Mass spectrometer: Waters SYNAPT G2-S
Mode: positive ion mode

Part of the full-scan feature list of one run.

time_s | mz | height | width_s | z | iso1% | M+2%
839 | 732.529 | 4.0e3 | 90 | - | - | -
844 | 517.460 | 5.1e3 | 64 | - | - | -
844 | 281.248 | 4.8e3 | 93 | - | - | -
844 | 765.565 | 4.6e3 | 52 | - | - | -
844 | 678.476 | 4.4e3 | 328 | - | - | -
847 | 647.497 | 5.8e3 | 37 | - | - | -
847 | 717.509 | 5.7e3 | 87 | - | - | -
847 | 680.618 | 5.2e3 | 32 | - | - | -
847 | 759.560 | 5.2e3 | 64 | - | - | -
847 | 735.519 | 4.7e3 | 81 | - | - | -
847 | 409.380 | 4.6e3 | 41 | - | - | -
847 | 738.623 | 4.6e3 | 58 | - | - | -
847 | 519.439 | 4.5e3 | 47 | - | - | -
847 | 214.090 | 4.4e3 | 29 | - | - | -
847 | 869.670 | 3.9e3 | 14 | - | - | -
850 | 577.417 | 6.1e3 | 457 | - | - | -
850 | 677.476 | 5.2e3 | 67 | - | - | -
850 | 735.554 | 4.9e3 | 55 | - | - | -
850 | 269.248 | 4.8e3 | 67 | - | - | -
850 | 569.381 | 3.8e3 | 32 | - | - | -
853 | 549.450 | 6.0e3 | 44 | - | - | -
853 | 757.593 | 5.6e3 | 44 | - | - | -
853 | 284.266 | 5.3e3 | 93 | - | - | -
853 | 296.294 | 4.8e3 | 87 | - | - | -
853 | 710.593 | 4.7e3 | 58 | - | - | -
853 | 548.473 | 4.5e3 | 44 | - | - | -
853 | 709.497 | 4.2e3 | 44 | - | - | -
853 | 716.550 | 4.1e3 | 81 | - | - | -
856 | 337.274 | 5.5e3 | 61 | - | - | -
856 | 610.184 | 5.1e3 | 41 | - | - | -
856 | 603.440 | 4.6e3 | 93 | - | - | -
856 | 591.437 | 4.4e3 | 116 | - | - | -
856 | 479.373 | 3.8e3 | 12 | - | - | -
859 | 841.640 | 5.9e3 | 113 | - | - | -
859 | 536.475 | 4.9e3 | 47 | - | - | -
859 | 522.459 | 4.6e3 | 35 | - | - | -
859 | 723.518 | 4.2e3 | 12 | - | - | -
859 | 510.459 | 4.2e3 | 38 | - | - | -
859 | 703.414 | 3.9e3 | 21 | - | - | -
862 | 576.475 | 5.9e3 | 78 | - | - | -
862 | 722.523 | 5.6e3 | 29 | - | - | -
862 | 658.490 | 5.6e3 | 174 | - | - | -
862 | 701.534 | 4.7e3 | 69 | - | - | -
862 | 662.505 | 4.6e3 | 49 | - | - | -
865 | 654.601 | 5.7e3 | 50 | - | - | -
865 | 690.534 | 5.4e3 | 75 | - | - | -
868 | 671.561 | 6.0e3 | 17 | - | - | -
868 | 715.546 | 5.8e3 | 81 | - | - | -
868 | 749.572 | 4.9e3 | 26 | - | - | -
876 | 777.617 | 5.9e3 | 24 | - | - | -
876 | 793.591 | 5.3e3 | 32 | - | - | -
876 | 549.522 | 5.0e3 | 49 | - | - | -
876 | 575.537 | 4.5e3 | 32 | - | - | -
879 | 591.569 | 5.8e3 | 41 | - | - | -
879 | 553.508 | 5.2e3 | 73 | - | - | -
879 | 473.321 | 4.6e3 | 43 | - | - | -
879 | 202.181 | 4.5e3 | 92 | - | - | -
879 | 779.577 | 4.2e3 | 23 | - | - | -
882 | 801.604 | 4.7e3 | 21 | - | - | -
882 | 563.537 | 4.4e3 | 24 | - | - | -
882 | 619.564 | 4.3e3 | 18 | - | - | -
885 | 805.600 | 5.1e3 | 29 | - | - | -
885 | 569.434 | 4.8e3 | 58 | - | - | -
885 | 653.907 | 4.3e3 | 66 | - | - | -
891 | 799.641 | 6.0e3 | 35 | - | - | -
891 | 675.553 | 5.8e3 | 35 | - | - | -
891 | 577.554 | 5.6e3 | 49 | - | - | -
891 | 691.528 | 5.3e3 | 12 | - | - | -
891 | 603.570 | 5.1e3 | 35 | - | - | -
891 | 629.549 | 4.7e3 | 29 | - | - | -
891 | 573.520 | 4.4e3 | 35 | - | - | -
891 | 168.150 | 4.2e3 | 61 | - | - | -
891 | 475.323 | 4.0e3 | 43 | - | - | -
894 | 397.330 | 5.3e3 | 29 | - | - | -
894 | 551.539 | 5.0e3 | 49 | - | - | -
894 | 701.565 | 4.9e3 | 26 | - | - | -
894 | 599.536 | 4.7e3 | 29 | - | - | -
894 | 670.599 | 4.7e3 | 17 | - | - | -
894 | 800.654 | 4.6e3 | 14 | - | - | -
894 | 601.551 | 4.4e3 | 26 | - | - | -
894 | 631.894 | 4.3e3 | 32 | - | - | -
897 | 511.399 | 5.9e3 | 40 | - | - | -
897 | 633.580 | 5.7e3 | 29 | - | - | -
897 | 728.589 | 4.8e3 | 32 | - | - | -
902 | 135.117 | 4.2e3 | 139 | - | - | -
905 | 829.634 | 5.6e3 | 38 | - | - | -
905 | 549.452 | 4.7e3 | 29 | - | - | -
905 | 340.761 | 4.7e3 | 101 | - | - | -
905 | 149.132 | 3.8e3 | 26 | - | - | -
908 | 814.670 | 6.1e3 | 26 | - | - | -
908 | 839.670 | 5.2e3 | 29 | - | - | -
908 | 627.567 | 4.4e3 | 29 | - | - | -
911 | 813.652 | 5.1e3 | 41 | - | - | -
911 | 503.327 | 4.0e3 | 49 | - | - | -
914 | 827.669 | 6.0e3 | 40 | - | - | -
914 | 698.628 | 5.8e3 | 23 | - | - | -
914 | 349.183 | 5.1e3 | 168 | - | - | -
914 | 853.688 | 4.9e3 | 18 | - | - | -
914 | 647.597 | 4.8e3 | 18 | - | - | -
914 | 965.670 | 4.4e3 | 12 | - | - | -
914 | 853.725 | 4.2e3 | 20 | - | - | -
917 | 605.585 | 6.0e3 | 40 | - | - | -
917 | 869.665 | 5.9e3 | 32 | - | - | -
917 | 579.570 | 5.0e3 | 32 | - | - | -
917 | 871.715 | 4.9e3 | 12 | - | - | -
920 | 551.467 | 5.5e3 | 58 | - | - | -
920 | 537.452 | 5.1e3 | 61 | - | - | -
920 | 425.368 | 4.7e3 | 12 | - | - | -
923 | 937.726 | 5.8e3 | 29 | - | - | -
923 | 782.689 | 5.8e3 | 26 | - | - | -
923 | 788.675 | 5.5e3 | 26 | - | - | -
923 | 831.697 | 5.2e3 | 26 | - | - | -
923 | 831.679 | 5.0e3 | 55 | - | - | -
926 | 909.696 | 5.6e3 | 20 | - | - | -
926 | 893.718 | 5.3e3 | 20 | - | - | -
926 | 322.318 | 4.2e3 | 46 | - | - | -
931 | 897.695 | 5.8e3 | 20 | - | - | -
931 | 366.373 | 4.6e3 | 95 | - | - | -
931 | 533.387 | 4.5e3 | 69 | - | - | -
934 | 823.621 | 5.7e3 | 12 | - | - | -
937 | 939.738 | 5.1e3 | 15 | - | - | -
943 | 579.500 | 5.6e3 | 32 | - | - | -
943 | 921.745 | 5.5e3 | 29 | - | - | -
943 | 883.729 | 5.0e3 | 15 | - | - | -
943 | 268.263 | 4.6e3 | 20 | - | - | -
952 | 239.149 | 4.3e3 | 107 | - | - | -
963 | 546.459 | 5.5e3 | 26 | - | - | -
963 | 889.716 | 5.5e3 | 20 | - | - | -
978 | 588.507 | 5.8e3 | 23 | - | - | -
981 | 121.101 | 5.0e3 | 32 | - | - | -
991 | 503.323 | 4.6e3 | 35 | - | - | -
1010 | 552.331 | 5.3e3 | 21 | - | - | -
1020 | 273.258 | 6.0e3 | 26 | - | - | -
1039 | 283.282 | 6.0e3 | 38 | - | - | -
1110 | 894.845 | 6.0e3 | 41 | - | - | -
1113 | 653.571 | 5.6e3 | 38 | - | - | -
1116 | 441.322 | 5.5e3 | 38 | - | - | -
1125 | 256.263 | 6.0e3 | 52 | - | - | -
1125 | 896.771 | 6.0e3 | 50 | - | - | -
1128 | 135.117 | 5.9e3 | 32 | - | - | -
1133 | 579.427 | 5.9e3 | 52 | - | - | -
1133 | 758.222 | 5.9e3 | 38 | - | - | -
1139 | 503.325 | 5.3e3 | 38 | - | - | -
1142 | 167.034 | 5.6e3 | 38 | - | - | -
1142 | 322.318 | 5.5e3 | 41 | - | - | -
1142 | 847.702 | 5.4e3 | 29 | - | - | -
1142 | 409.382 | 5.0e3 | 18 | - | - | -
1142 | 706.501 | 4.7e3 | 18 | - | - | -
1145 | 388.394 | 5.9e3 | 49 | - | - | -
1148 | 1141.868 | 5.7e3 | 18 | - | - | -
1148 | 617.512 | 5.6e3 | 47 | - | - | -
1148 | 109.101 | 5.1e3 | 35 | - | - | -
1154 | 748.537 | 5.6e3 | 17 | - | - | -
1154 | 804.655 | 5.5e3 | 40 | - | - | -
1154 | 911.745 | 5.4e3 | 46 | - | - | -
1154 | 919.714 | 5.3e3 | 29 | - | - | -
1157 | 922.734 | 5.8e3 | 40 | - | - | -
1157 | 645.400 | 5.5e3 | 23 | - | - | -
1157 | 741.460 | 5.2e3 | 20 | - | - | -
1165 | 665.419 | 4.9e3 | 15 | 2 | 58 | -
1165 | 687.432 | 3.4e3 | 12 | - | - | -
1165 | 650.406 | 2.9e3 | 12 | - | - | -
1168 | 475.827 | 3.5e3 | 18 | - | - | -
1174 | 208.181 | 1.9e3 | 15 | - | - | -
1174 | 235.191 | 1.8e3 | 12 | - | - | -
